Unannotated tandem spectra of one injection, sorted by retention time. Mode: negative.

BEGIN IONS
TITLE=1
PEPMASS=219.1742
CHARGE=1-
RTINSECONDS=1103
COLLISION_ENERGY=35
219.1742 999
219.2174 13
219.2643 11
219.1398 11
219.0963 9
END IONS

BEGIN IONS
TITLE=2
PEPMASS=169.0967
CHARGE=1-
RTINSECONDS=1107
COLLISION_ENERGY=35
169.0968 999
142.1220 132
125.0955 91
136.0609 65
71.0123 59
152.8682 58
END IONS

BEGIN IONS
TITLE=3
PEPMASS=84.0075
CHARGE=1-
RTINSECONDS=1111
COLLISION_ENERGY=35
74.7166 999
79.4091 969
END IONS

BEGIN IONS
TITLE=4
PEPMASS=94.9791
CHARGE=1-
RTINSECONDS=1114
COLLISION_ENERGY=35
76.9684 999
94.9790 660
END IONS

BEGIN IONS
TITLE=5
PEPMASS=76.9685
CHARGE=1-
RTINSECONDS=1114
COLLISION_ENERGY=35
76.9684 999
59.9837 15
END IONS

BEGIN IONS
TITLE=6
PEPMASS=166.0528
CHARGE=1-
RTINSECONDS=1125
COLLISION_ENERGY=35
166.0527 999
79.9557 335
68.9942 194
122.9658 153
140.9764 97
60.9916 59
80.9636 36
122.0311 19
56.9942 14
END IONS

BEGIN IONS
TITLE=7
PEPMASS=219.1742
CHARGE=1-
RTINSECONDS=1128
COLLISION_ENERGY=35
219.1741 999
219.2579 14
219.1393 13
219.2187 13
219.0994 7
219.0759 6
END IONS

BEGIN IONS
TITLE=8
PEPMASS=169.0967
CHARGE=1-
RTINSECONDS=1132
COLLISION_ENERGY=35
169.0968 999
125.0958 128
142.1221 104
END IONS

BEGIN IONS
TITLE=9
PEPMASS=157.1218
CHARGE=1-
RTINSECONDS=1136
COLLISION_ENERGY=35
157.1218 999
113.0590 41
113.0954 37
74.0230 34
60.9914 34
94.9791 31
END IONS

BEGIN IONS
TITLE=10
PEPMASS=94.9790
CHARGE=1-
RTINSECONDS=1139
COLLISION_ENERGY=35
76.9684 999
94.9790 605
END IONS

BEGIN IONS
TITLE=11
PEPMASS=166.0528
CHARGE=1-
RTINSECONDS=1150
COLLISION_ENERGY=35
166.0527 999
79.9557 380
122.9659 211
68.9942 181
140.9765 108
60.9916 65
80.9636 33
56.9943 25
122.0307 10
END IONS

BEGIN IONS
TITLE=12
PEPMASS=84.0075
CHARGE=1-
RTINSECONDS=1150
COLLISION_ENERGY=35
64.0628 999
77.4693 869
END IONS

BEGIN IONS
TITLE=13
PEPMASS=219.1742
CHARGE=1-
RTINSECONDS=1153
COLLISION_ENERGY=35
219.1742 999
219.0899 14
219.2163 9
219.2694 8
219.2111 7
END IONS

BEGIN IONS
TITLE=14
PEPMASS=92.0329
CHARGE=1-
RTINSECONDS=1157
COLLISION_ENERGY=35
92.0329 999
73.0099 117
75.9887 90
50.0090 73
END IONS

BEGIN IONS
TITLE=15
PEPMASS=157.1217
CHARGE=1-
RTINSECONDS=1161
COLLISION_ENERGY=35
157.1219 999
74.0231 47
60.9916 43
113.0585 27
97.0644 23
END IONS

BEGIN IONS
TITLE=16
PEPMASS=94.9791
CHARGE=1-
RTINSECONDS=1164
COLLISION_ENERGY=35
76.9684 999
94.9790 589
END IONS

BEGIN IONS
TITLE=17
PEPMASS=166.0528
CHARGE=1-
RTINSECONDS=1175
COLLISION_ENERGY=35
166.0527 999
79.9557 377
122.9659 256
68.9942 192
140.9765 127
60.9916 88
80.9637 33
56.9943 25
122.0312 15
96.9866 11
114.9634 9
END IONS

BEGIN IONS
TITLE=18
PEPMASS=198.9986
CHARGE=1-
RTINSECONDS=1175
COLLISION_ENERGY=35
128.9952 999
68.9942 289
58.9924 227
146.9859 168
60.9916 102
154.9585 40
78.9573 22
129.0328 21
END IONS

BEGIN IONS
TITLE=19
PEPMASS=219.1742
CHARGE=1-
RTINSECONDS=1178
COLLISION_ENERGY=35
219.1742 999
94.9914 6
END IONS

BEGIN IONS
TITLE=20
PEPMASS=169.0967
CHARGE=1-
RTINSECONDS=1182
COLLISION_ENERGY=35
169.0968 999
125.0953 188
142.1223 141
71.0122 130
103.8591 79
END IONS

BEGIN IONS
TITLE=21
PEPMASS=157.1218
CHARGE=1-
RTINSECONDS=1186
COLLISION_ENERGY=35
157.1218 999
60.9916 41
74.0232 33
END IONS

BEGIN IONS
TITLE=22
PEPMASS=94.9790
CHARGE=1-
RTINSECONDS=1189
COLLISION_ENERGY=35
76.9684 999
94.9790 639
END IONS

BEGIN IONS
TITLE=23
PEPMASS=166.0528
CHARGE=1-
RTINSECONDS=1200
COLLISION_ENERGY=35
166.0527 999
79.9557 355
122.9659 267
68.9942 175
140.9764 150
60.9916 91
80.9635 34
56.9942 29
122.0312 8
END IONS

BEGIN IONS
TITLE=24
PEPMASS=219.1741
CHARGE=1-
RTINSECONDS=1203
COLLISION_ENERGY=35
219.1742 999
219.2588 15
219.1312 10
219.0782 8
219.1016 6
END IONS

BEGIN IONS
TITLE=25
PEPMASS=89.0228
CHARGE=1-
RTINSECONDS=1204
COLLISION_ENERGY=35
89.0228 999
73.0100 31
71.0122 21
END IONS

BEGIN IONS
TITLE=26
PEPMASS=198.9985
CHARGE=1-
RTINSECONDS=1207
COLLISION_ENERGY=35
128.9952 999
68.9942 303
58.9924 209
146.9859 163
60.9916 88
78.9576 33
154.9583 25
END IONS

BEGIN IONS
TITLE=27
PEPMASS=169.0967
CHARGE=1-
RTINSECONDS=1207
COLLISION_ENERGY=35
169.0967 999
125.0955 137
142.1224 98
87.1122 65
131.8914 64
END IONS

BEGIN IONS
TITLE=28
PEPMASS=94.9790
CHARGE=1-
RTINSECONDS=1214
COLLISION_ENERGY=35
76.9684 999
94.9790 593
END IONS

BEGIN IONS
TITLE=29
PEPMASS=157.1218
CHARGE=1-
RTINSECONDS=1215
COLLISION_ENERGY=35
157.1219 999
60.9916 50
56.9945 36
74.0229 34
113.0591 32
66.9239 23
END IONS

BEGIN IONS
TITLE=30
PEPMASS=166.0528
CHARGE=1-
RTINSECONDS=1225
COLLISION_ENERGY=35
166.0527 999
79.9557 361
122.9659 214
68.9942 176
140.9764 120
60.9916 68
80.9635 33
56.9943 21
122.0312 11
96.9867 8
END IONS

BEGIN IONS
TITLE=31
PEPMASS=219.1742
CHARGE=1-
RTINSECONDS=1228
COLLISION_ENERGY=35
219.1742 999
94.9916 7
END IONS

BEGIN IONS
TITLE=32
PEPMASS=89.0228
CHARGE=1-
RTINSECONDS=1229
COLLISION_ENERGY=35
89.0229 999
59.0122 37
71.0124 36
73.0099 30
67.9165 20
51.9256 16
END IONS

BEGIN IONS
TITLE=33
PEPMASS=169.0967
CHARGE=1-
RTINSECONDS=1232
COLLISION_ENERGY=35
169.0970 999
125.0956 121
142.1228 105
94.9973 83
END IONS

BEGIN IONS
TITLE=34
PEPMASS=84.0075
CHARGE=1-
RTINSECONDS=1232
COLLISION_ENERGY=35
55.8110 999
71.8276 982
62.4283 955
59.0940 888
56.8060 807
53.1611 792
END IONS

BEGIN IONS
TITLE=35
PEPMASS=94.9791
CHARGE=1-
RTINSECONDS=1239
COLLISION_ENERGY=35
76.9684 999
94.9790 632
END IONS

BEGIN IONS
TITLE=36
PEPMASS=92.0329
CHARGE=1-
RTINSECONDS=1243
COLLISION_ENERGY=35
92.0330 999
73.0099 145
82.8197 86
53.1148 77
77.3871 76
79.8479 74
87.9753 72
64.3545 66
68.2137 64
END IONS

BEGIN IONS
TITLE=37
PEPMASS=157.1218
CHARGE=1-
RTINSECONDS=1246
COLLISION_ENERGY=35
157.1219 999
113.0592 54
56.9943 49
60.9914 43
78.9575 36
END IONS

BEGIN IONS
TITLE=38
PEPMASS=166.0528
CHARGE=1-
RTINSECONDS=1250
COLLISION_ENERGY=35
166.0527 999
79.9557 341
68.9942 161
122.9659 117
140.9764 64
60.9916 32
80.9635 23
56.9942 16
122.0313 16
END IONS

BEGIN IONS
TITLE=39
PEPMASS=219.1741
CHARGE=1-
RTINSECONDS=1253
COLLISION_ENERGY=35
219.1741 999
94.9913 8
END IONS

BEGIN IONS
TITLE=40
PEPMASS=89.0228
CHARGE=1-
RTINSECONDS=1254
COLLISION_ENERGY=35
89.0228 999
73.0099 40
71.0124 22
59.0123 21
74.9279 20
END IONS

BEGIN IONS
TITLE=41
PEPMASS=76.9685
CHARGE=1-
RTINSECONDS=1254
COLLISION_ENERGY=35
76.9684 999
59.9836 23
58.9704 13
73.9736 12
52.6475 11
64.5395 11
69.3238 11
END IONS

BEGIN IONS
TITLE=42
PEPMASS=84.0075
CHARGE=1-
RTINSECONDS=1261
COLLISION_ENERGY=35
69.0323 999
69.9996 944
55.7792 885
END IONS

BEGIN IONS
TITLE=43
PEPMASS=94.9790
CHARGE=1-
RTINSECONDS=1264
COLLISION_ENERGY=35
76.9684 999
94.9790 626
END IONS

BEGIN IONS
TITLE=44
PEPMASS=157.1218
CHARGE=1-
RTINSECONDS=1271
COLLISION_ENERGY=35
157.1218 999
78.9573 35
60.9915 34
113.0592 33
56.9943 25
54.9891 22
END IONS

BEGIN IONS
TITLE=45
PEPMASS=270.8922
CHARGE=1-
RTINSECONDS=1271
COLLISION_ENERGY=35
270.8913 999
252.8801 242
214.9247 54
166.0520 32
88.0106 29
150.9463 26
177.8457 24
END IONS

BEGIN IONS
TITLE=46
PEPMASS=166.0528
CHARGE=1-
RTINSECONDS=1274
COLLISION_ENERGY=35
166.0526 999
79.9557 384
68.9942 142
122.9659 69
140.9765 42
80.9635 28
60.9916 19
122.0313 13
END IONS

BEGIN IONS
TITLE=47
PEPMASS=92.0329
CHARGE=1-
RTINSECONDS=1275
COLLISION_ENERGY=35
92.0329 999
73.0098 162
75.9887 91
65.0126 88
58.0236 81
END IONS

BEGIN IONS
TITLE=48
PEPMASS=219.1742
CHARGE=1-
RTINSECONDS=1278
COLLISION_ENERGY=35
219.1742 999
94.9914 8
END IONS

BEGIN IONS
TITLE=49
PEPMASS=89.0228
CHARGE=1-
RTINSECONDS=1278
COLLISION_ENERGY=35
89.0228 999
73.0100 32
71.0124 31
59.0123 26
72.9918 18
END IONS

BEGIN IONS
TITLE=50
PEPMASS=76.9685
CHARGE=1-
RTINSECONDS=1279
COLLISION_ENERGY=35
76.9684 999
59.9837 33
71.6881 14
56.5688 11
58.9704 11
END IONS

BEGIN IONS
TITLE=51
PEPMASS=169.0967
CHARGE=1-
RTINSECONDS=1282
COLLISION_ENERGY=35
169.0966 999
142.1219 110
125.0958 79
71.0124 79
116.8877 55
END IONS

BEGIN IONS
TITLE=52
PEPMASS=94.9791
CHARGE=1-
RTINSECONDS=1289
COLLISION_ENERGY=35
76.9684 999
94.9790 612
END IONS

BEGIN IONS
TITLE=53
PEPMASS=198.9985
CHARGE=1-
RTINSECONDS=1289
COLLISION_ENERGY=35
128.9952 999
68.9942 276
60.9916 230
58.9923 213
154.9584 159
146.9859 150
154.9140 43
78.9574 34
130.9912 31
END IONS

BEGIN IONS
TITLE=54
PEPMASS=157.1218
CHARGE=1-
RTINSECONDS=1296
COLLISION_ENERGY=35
157.1219 999
113.0591 63
60.9915 57
134.9719 43
78.9571 39
84.9313 30
END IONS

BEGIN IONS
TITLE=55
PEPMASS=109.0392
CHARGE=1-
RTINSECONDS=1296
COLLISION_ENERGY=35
82.6247 999
83.0122 936
71.6258 915
79.3065 807
60.2980 801
END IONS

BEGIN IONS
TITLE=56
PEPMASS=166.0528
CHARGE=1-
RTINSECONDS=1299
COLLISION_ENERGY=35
166.0527 999
79.9557 350
68.9942 116
122.9658 57
140.9762 35
80.9635 29
60.9916 21
122.0313 8
END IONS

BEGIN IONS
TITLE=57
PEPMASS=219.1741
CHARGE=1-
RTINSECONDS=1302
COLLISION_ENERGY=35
219.1742 999
94.9914 5
END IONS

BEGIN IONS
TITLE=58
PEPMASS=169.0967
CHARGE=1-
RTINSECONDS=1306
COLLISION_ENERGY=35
169.0965 999
142.1233 83
68.9074 71
END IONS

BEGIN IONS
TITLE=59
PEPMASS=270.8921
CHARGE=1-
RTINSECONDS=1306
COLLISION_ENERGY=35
270.8913 999
252.8799 229
214.9254 55
166.0522 49
242.7604 31
115.8881 29
96.9576 26
98.9534 24
END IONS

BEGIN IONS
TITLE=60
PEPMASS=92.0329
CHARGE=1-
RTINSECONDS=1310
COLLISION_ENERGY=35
92.0328 999
73.0100 156
65.0131 97
74.0219 74
89.9410 71
55.9693 67
56.9862 67
55.0627 64
53.9528 61
END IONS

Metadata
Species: Mus musculus
MS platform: Thermo Q Exactive Orbitrap
Study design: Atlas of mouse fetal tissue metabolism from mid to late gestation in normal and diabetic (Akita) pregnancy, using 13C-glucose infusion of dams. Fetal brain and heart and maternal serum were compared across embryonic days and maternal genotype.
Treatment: 13C-glucose infusion of dam for 3 hours
Genotype: Akita diabetic dam
Material: maternal serum
Health: diabetic pregnancy (hyperglycemic)
Time: embryonic day 15
Project: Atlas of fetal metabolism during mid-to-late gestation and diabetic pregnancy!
